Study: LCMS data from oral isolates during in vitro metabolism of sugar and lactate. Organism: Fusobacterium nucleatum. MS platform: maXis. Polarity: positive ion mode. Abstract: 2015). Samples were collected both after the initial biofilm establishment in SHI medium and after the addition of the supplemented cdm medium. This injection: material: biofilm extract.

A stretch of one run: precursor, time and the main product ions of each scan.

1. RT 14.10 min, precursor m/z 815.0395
strong (>30%): 135.002 150.128 151.129 173.084 815.030
medium (5-30%): 184.073 185.072 211.114 226.948 253.062 265.969 271.981 371.356 414.854 519.351 554.528 561.373 568.914 678.897 748.516 811.525 812.622

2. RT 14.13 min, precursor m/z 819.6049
strong (>30%): 123.938 167.117 173.129 195.094 226.949 268.875 336.045 433.250 439.315 456.856 533.389 539.328 548.386 635.429 661.468 673.482 807.595 815.038 816.036 816.670 816.738 819.598

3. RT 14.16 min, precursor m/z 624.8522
strong (>30%): 622.028
medium (5-30%): 129.988 158.964 290.930 329.960 352.895 371.981 393.964 420.879 455.990 477.992 540.003 541.000 558.013 621.407 623.030
weak (<5%): 216.927 217.946 226.954 271.932 312.012 622.140

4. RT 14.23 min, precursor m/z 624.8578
strong (>30%): 622.030 623.034
medium (5-30%): 98.040 186.904 216.928 248.910 265.982 311.958 329.959 332.962 350.949 352.893 413.970 415.968 420.893 421.895 422.894 422.963 475.984 540.003 558.020 623.241

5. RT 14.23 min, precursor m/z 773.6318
strong (>30%): 226.948 517.388 773.628
medium (5-30%): 110.107 150.133 158.964 173.076 175.958 193.198 195.100 202.995 362.930 431.016 489.351 500.913 500.998 579.537 601.508 617.506 634.877 771.477 771.621

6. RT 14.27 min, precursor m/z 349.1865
strong (>30%): 349.182
medium (5-30%): 129.990 150.124 151.130 198.955 265.961 289.252 347.172
weak (<5%): 214.977 306.252

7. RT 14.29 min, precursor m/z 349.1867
strong (>30%): 184.978 264.084 309.195 329.139 347.162
medium (5-30%): 311.123

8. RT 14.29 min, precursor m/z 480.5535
strong (>30%): 480.551
medium (5-30%): 157.012 218.932 226.958 258.902 300.988 352.353 422.883 467.260 477.298 477.455 478.425 478.473

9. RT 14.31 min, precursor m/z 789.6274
strong (>30%): 90.886 135.002 158.966 171.100 185.072 244.973 309.129 327.224 362.914 406.273 420.902 447.913 461.197 505.356 534.385 581.558 639.534 709.378 715.498 721.606 750.386 787.651

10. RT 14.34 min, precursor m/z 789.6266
strong (>30%): 787.595 789.616
medium (5-30%): 123.115 135.001 150.932 174.015 211.094 218.923 226.950 236.102 265.965 281.172 305.020 363.915 474.285 505.345 628.963 710.382 711.376 753.339 785.587 787.651

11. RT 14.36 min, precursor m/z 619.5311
strong (>30%): 180.980 331.951 391.976 393.970 455.986 475.996 477.991 540.002 619.526
medium (5-30%): 135.007 163.148 226.948 288.940 291.990 352.943 354.947 371.972 373.967 416.010 457.978 486.003 558.010

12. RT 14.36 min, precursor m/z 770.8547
strong (>30%): 155.108 158.962 195.097 200.956 221.229 226.953 273.171 325.176 325.215 347.220 362.931 430.927 432.872 434.867 498.900 498.974 517.378 518.395 566.885 580.532 619.526 621.991

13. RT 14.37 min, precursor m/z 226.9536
strong (>30%): 111.118 114.954 116.971 117.970 119.975 127.127 128.143 150.957 154.056 155.058 158.965 160.967 167.138 184.091 184.980 185.216 186.983 195.109 210.115 212.115 225.138 225.199

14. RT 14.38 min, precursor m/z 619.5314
strong (>30%): 188.011 226.953 244.920 248.986 252.923 274.933 289.947 328.021 331.956 349.963 351.960 393.969 401.945 413.975 415.966 435.973 475.999 477.993 540.013 558.014 583.408 617.512

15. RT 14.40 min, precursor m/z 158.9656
strong (>30%): 90.974 133.087 135.105 145.076 146.083

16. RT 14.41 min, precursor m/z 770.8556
strong (>30%): 195.100 226.952 362.927 489.351 498.895 579.525
medium (5-30%): 127.151 135.002 136.110 173.076 200.967 202.953 294.959 335.231 430.911 467.369 469.370 495.379 580.560 601.515 722.841 766.544

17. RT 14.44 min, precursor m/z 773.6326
strong (>30%): 489.356 773.630
medium (5-30%): 109.101 158.963 174.943 195.099 226.951 240.248 270.974 335.192 335.221 362.929 430.923 431.914 449.281 467.372 490.356 498.901 517.390 524.366 579.526 601.525

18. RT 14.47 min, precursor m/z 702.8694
strong (>30%): 158.964 226.950 430.911
medium (5-30%): 123.938 135.097 219.919 227.956 269.943 289.093 335.219 362.935 363.911 429.843 498.892 516.828 563.454 563.533 566.878 567.899 660.949 690.471 699.664

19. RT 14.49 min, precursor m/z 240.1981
strong (>30%): 240.199
medium (5-30%): 98.059 113.098 152.109 163.149 180.178 181.161
weak (<5%): 108.084 128.108 135.117 174.997 182.159 207.095 222.179 224.135

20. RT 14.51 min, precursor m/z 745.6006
strong (>30%): 158.964 167.982 226.956 603.549 605.551 709.383 742.553 745.603
medium (5-30%): 120.968 125.136 185.987 200.950 260.990 268.935 298.926 320.865 327.220 498.911 551.529 600.520 608.898 611.907

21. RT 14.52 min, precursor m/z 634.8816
strong (>30%): 158.964 226.953
medium (5-30%): 90.979 134.999 216.924 225.113 227.957 240.967 263.026 294.866 294.943 362.932 363.000 430.921 481.337 498.901 501.939 502.010 517.530 569.826 632.113 633.324
